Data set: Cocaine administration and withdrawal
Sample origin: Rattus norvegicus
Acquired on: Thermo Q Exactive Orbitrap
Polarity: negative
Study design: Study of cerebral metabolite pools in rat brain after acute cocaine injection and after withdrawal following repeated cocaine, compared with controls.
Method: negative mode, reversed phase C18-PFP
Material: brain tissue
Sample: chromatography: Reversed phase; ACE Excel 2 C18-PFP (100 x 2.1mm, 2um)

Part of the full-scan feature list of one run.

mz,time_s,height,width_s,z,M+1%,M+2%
867.4,307,9.3e3,6,-,-,-
411.4,307,8.2e3,2,-,-,-
800.9,307,7.5e3,6,-,-,-
820.8,307,7.4e3,5,-,-,-
643.6,307,7.3e3,3,-,-,-
881.2,307,6.5e3,6,-,-,-
884.8,307,6.4e3,2,-,-,-
943.5,307,6.3e3,4,-,-,-
329.3,308,4.4e4,2,-,-,-
973.7,308,3.3e4,3,1,44,-
679.3,308,2.5e4,2,1,51,-
498.3,308,1.7e4,3,1,51,-
393.3,308,9.3e3,3,-,-,-
831.6,308,8.3e3,2,-,-,-
792.5,308,7.3e3,4,-,-,-
703.1,308,7.2e3,2,-,-,-
282.4,308,6.9e3,5,-,-,-
422.5,308,6.4e3,2,-,-,-
501.3,308,6.2e3,4,-,-,-
290.2,308,2.7e4,1,-,-,-
337.3,308,2.2e4,2,-,-,-
740.5,308,1.6e4,3,1,41,-
288.2,308,1.4e4,2,-,-,-
229.1,308,1.2e4,3,-,-,-
400.3,308,1.2e4,3,-,-,-
815.8,308,9.9e3,3,-,-,-
354.3,308,8.4e3,3,-,-,-
900.9,308,7.7e3,3,-,-,-
421.4,308,6.7e3,2,-,-,-
645.6,308,6.0e3,3,-,-,-
448.4,309,4.3e4,2,1,49,-
493.1,309,2.2e4,1,-,-,-
408.4,309,1.5e4,1,-,-,-
716.5,309,1.2e4,4,-,-,-
863.9,309,7.8e3,11,-,-,-
113.0,309,7.6e3,89,-,-,-
565.5,309,5.8e3,5,-,-,-
888.6,309,5.6e3,2,-,-,-
304.2,309,3.2e4,2,-,-,-
235.2,309,2.0e4,2,-,-,-
479.4,309,1.4e4,2,-,-,-
699.5,309,1.1e4,8,-,-,-
416.3,309,1.1e4,2,-,-,-
236.3,309,5.9e3,4,-,-,-
319.3,309,4.6e4,6,-,-,-
457.3,309,3.5e4,2,1,34,22
402.3,309,3.2e4,2,-,-,-
399.3,309,2.3e4,2,-,-,-
475.1,309,1.8e4,2,-,-,-
294.2,309,1.5e4,6,-,-,-
848.8,309,1.3e4,3,-,-,-
359.4,309,1.3e4,4,-,-,-
949.0,309,1.1e4,1,-,-,-
830.4,309,9.9e3,3,-,-,-
564.6,309,8.1e3,4,-,-,-
653.5,309,7.3e3,2,-,-,-
472.4,309,6.7e3,8,-,-,-
686.6,309,6.0e3,2,-,-,-
539.4,309,5.7e3,3,-,-,-
925.8,310,2.5e4,5,-,-,-
381.3,310,2.4e4,3,-,-,-
480.6,310,1.8e4,4,-,-,-
996.5,310,1.6e4,2,-,-,-
468.2,310,1.5e4,2,-,-,-
998.9,310,1.5e4,2,-,-,-
952.2,310,1.3e4,4,-,-,-
314.3,310,1.2e4,2,-,-,-
864.8,310,1.1e4,2,-,-,-
469.5,310,8.4e3,3,-,-,-
806.0,310,8.4e3,3,-,-,-
930.9,310,8.2e3,3,-,-,-
973.9,310,7.9e3,4,-,-,-
138.0,310,6.8e3,6,-,-,-
623.4,310,6.2e3,3,-,-,-
470.5,310,5.0e4,2,-,-,-
283.3,310,5.0e4,2,1,21,-
446.6,310,4.1e4,2,1,29,-
398.3,310,2.3e4,5,-,-,-
705.1,310,2.0e4,2,-,-,-
203.2,310,1.6e4,2,-,-,-
515.4,310,1.6e4,3,-,-,-
306.3,310,1.5e4,2,-,-,-
115.0,310,1.3e4,9,-,-,-
256.3,310,1.1e4,2,-,-,-
580.4,310,1.1e4,2,-,-,-
523.3,310,1.1e4,3,-,-,-
175.2,310,1.0e4,3,-,-,-
699.7,310,9.7e3,4,-,-,-
95.0,310,9.4e3,3,-,-,-
767.1,310,9.1e3,4,-,-,-
823.1,310,8.8e3,2,-,-,-
593.4,310,7.9e3,2,-,-,-
521.4,310,7.6e3,4,-,-,-
874.8,310,6.1e3,3,-,-,-
488.2,310,5.8e3,7,-,-,-
850.3,310,5.6e3,2,-,-,-
401.6,311,1.8e4,2,-,-,-
379.4,311,1.4e4,2,-,-,-
362.4,311,9.6e3,3,-,-,-
606.6,311,7.4e3,4,-,-,-
